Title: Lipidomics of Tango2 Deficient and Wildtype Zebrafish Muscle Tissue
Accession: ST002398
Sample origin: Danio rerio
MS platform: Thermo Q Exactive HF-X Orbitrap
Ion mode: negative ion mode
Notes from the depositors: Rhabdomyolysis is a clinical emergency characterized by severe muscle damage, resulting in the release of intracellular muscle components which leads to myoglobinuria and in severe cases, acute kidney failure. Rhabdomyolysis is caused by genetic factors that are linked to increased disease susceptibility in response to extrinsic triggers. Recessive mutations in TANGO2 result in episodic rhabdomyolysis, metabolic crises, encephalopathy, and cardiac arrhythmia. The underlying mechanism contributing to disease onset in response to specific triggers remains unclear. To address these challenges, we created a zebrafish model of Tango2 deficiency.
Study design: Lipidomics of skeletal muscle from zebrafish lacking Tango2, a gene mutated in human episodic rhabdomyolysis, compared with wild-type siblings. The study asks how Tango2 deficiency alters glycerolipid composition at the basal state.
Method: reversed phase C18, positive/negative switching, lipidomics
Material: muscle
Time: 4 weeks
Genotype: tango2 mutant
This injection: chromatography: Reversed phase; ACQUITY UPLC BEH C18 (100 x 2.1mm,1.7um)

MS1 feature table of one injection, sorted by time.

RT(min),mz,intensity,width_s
3.99,448.0886,1.8e6,13
3.99,466.2950,1.5e6,37
3.99,309.1749,1.5e6,17
3.99,450.0855,1.2e6,12
3.99,423.1086,1.2e6,12
3.99,353.2011,9.6e5,22
3.99,462.1407,9.1e5,10
3.99,467.3753,8.8e5,26
3.99,396.1175,8.7e5,15
3.99,420.1089,7.9e5,12
3.99,468.1465,6.4e5,13
3.99,700.3669,5.9e5,12
3.99,422.1094,5.1e5,13
3.99,464.1523,4.2e5,16
3.99,367.3221,3.3e5,16
3.99,638.3664,3.2e5,10
3.99,645.4150,3.1e5,12
3.99,511.4009,2.5e5,19
3.99,355.2859,2.1e5,17
4.02,680.3094,1.3e6,12
4.02,682.3046,1.3e6,10
4.02,390.2694,9.1e5,12
4.02,311.1693,8.6e5,26
4.02,498.0714,8.1e5,16
4.02,436.0642,8.0e5,15
4.02,421.1081,7.6e5,12
4.02,403.0905,7.5e5,15
4.02,417.1095,6.4e5,15
4.02,337.2058,5.9e5,25
4.02,464.1365,5.4e5,12
4.02,405.0888,5.1e5,10
4.02,419.1079,4.9e5,10
4.02,365.2372,4.3e5,9
4.02,690.3374,4.3e5,10
4.02,397.3327,3.9e5,13
4.02,381.2322,3.9e5,28
4.02,413.1934,3.7e5,15
4.02,746.6165,3.7e5,15
4.02,455.0991,3.6e5,13
4.02,425.3281,3.5e5,7
4.02,458.1175,3.2e5,12
4.02,219.8918,2.9e5,35
4.02,535.4379,2.9e5,6
4.02,525.4170,2.5e5,17
4.02,422.0899,2.5e5,13
4.02,398.1142,2.4e5,6
4.02,813.0727,2.3e5,21
4.04,599.3221,2.2e6,18
4.04,466.1351,5.5e5,19
4.07,528.1515,2.4e6,16
4.07,436.2843,2.0e6,15
4.07,564.1291,6.4e5,16
4.07,532.1449,3.7e5,13
4.07,440.9972,2.8e5,31
4.07,373.0102,2.3e5,32
4.07,492.3467,2.2e5,13
4.07,299.2594,2.2e5,32
4.09,506.1483,6.5e5,18
4.09,566.1257,5.6e5,16
4.09,455.1225,4.7e5,16
4.09,463.3039,2.4e5,12
4.12,789.5002,1.9e6,12
4.12,540.1285,2.6e5,13
4.16,793.5331,1.2e6,10
4.16,468.1319,3.9e5,25
4.16,1365.9811,3.2e5,41
4.19,462.3001,6.9e5,16
4.19,434.0264,2.9e5,17
4.19,895.1359,2.7e5,41
4.19,438.3000,2.6e5,18
4.24,504.1515,1.2e6,16
4.24,511.3056,3.1e5,19
4.24,329.2400,3.0e5,10
4.24,906.1909,2.5e5,25
4.26,867.0858,2.6e5,15
4.29,486.0803,6.7e5,13
4.29,1765.9556,3.3e5,78
4.29,271.2280,3.2e5,10
4.29,463.2091,2.8e5,12
4.31,492.0692,2.6e6,15
4.31,498.1040,1.3e6,16
4.31,427.1588,7.0e5,13
4.31,283.2433,5.6e5,13
4.31,453.1063,4.1e5,13
4.31,780.3409,3.9e5,12
4.31,796.0852,2.6e5,22
4.31,455.1047,2.2e5,13
4.34,619.2977,2.5e6,17
4.34,548.0871,6.7e5,15
4.34,481.2033,5.8e5,9
4.34,492.3107,4.0e5,23
4.34,518.1619,3.7e5,15
4.34,512.1567,3.4e5,12
4.34,782.3382,2.7e5,10
4.34,215.8685,2.6e5,53
4.36,421.3694,3.4e5,48
4.36,235.9262,3.2e5,62
4.36,367.0183,3.2e5,76
4.36,426.0598,2.9e5,18
4.36,294.1829,2.2e5,17
4.38,218.9019,5.1e5,14
4.38,839.0905,2.9e5,64
4.41,880.1460,4.1e5,14
4.41,455.3752,3.4e5,37
4.41,491.0518,2.5e5,26
4.41,481.3909,2.5e5,28
4.43,862.6362,5.7e5,10
4.43,388.0438,4.1e5,9
4.46,218.9109,4.9e5,23
4.46,863.5958,3.3e5,12
4.46,480.3470,2.7e5,14
4.48,381.3384,3.0e6,19
4.48,534.3579,9.2e5,27
4.48,437.3645,8.1e5,33
4.48,347.0118,5.8e5,163
4.48,882.1432,3.3e5,16
4.48,542.1805,3.1e5,9
4.48,206.9726,3.0e5,93
4.48,440.9969,2.8e5,73
4.48,261.8926,2.8e5,62
4.48,223.8394,2.5e5,59
4.48,765.5005,2.4e5,12
4.50,815.5166,3.2e6,12
4.50,594.3792,1.2e6,21
4.50,460.1555,2.1e5,14
4.53,415.0626,4.8e5,11
4.53,862.5278,2.4e5,17
4.53,451.3038,2.2e5,17
4.55,418.0534,5.0e5,17
4.55,301.6732,2.6e5,12
4.58,474.1042,5.7e5,14
4.58,309.2801,4.1e5,32
4.58,403.1588,4.0e5,13
4.58,474.0708,3.0e5,7
4.58,424.0886,2.5e5,11
4.60,450.2999,8.2e5,18
4.60,495.4066,3.3e5,37
4.60,534.1619,2.8e5,11
4.60,462.0799,2.7e5,7
4.60,465.3955,2.4e5,13
4.62,303.2336,3.3e6,15
4.62,414.0599,1.9e6,14
4.62,416.0569,1.5e6,15
4.62,457.1359,9.3e5,15
4.62,353.1433,6.5e5,14
4.62,1465.9754,4.9e5,132
4.62,1075.0794,3.3e5,46
4.62,353.3066,2.2e5,15
4.65,468.0690,1.1e6,15
4.65,253.2173,4.4e5,17
4.67,524.0869,3.0e5,11
4.69,862.6104,1.0e6,24
4.69,494.1065,7.6e5,41
4.69,453.3959,3.3e5,18
4.69,476.1013,3.2e5,20
4.69,266.9867,2.3e5,40
4.69,283.0004,2.2e5,31
4.71,411.3490,1.7e6,20
4.71,490.1125,1.2e6,27
4.71,464.1640,4.2e5,12
4.71,452.1401,3.3e5,18
4.71,846.0823,2.9e5,114
4.71,365.0030,2.1e5,25
4.74,456.1324,3.0e6,18
4.74,455.1388,1.2e6,18
4.74,506.3265,9.3e5,31
4.74,458.1298,5.8e5,19
4.74,264.9907,2.4e5,15
4.76,381.1067,1.4e6,27
4.76,451.3802,1.1e6,25
4.76,383.1036,9.8e5,28
4.76,201.8020,6.8e5,21
4.76,385.1003,2.6e5,10
4.76,369.3015,2.5e5,11
4.76,248.9959,2.4e5,19
4.78,491.1150,2.8e5,18
4.81,490.0913,1.4e6,12
4.81,329.2491,5.7e5,11
4.81,494.0863,4.1e5,8
4.81,267.1440,2.7e5,21
4.83,492.1097,1.3e6,28
4.83,520.1220,9.5e5,18
4.83,478.1560,8.5e5,14
4.83,469.3905,3.5e5,21
4.83,455.2110,2.9e5,10
4.83,218.9116,2.6e5,14
4.83,425.2583,2.5e5,28
4.85,407.1223,3.2e6,21
4.85,443.0757,1.9e6,13
4.85,484.1444,1.1e6,16
4.85,438.0796,6.2e5,13
4.85,445.0723,6.2e5,18
4.85,490.1795,6.0e5,14
4.85,321.2107,4.9e5,31
4.85,474.2871,4.4e5,24
4.85,294.1829,4.2e5,44
4.85,221.8888,3.7e5,16
4.85,441.2533,3.4e5,44
4.85,411.1157,3.4e5,20
4.85,297.1531,3.1e5,39
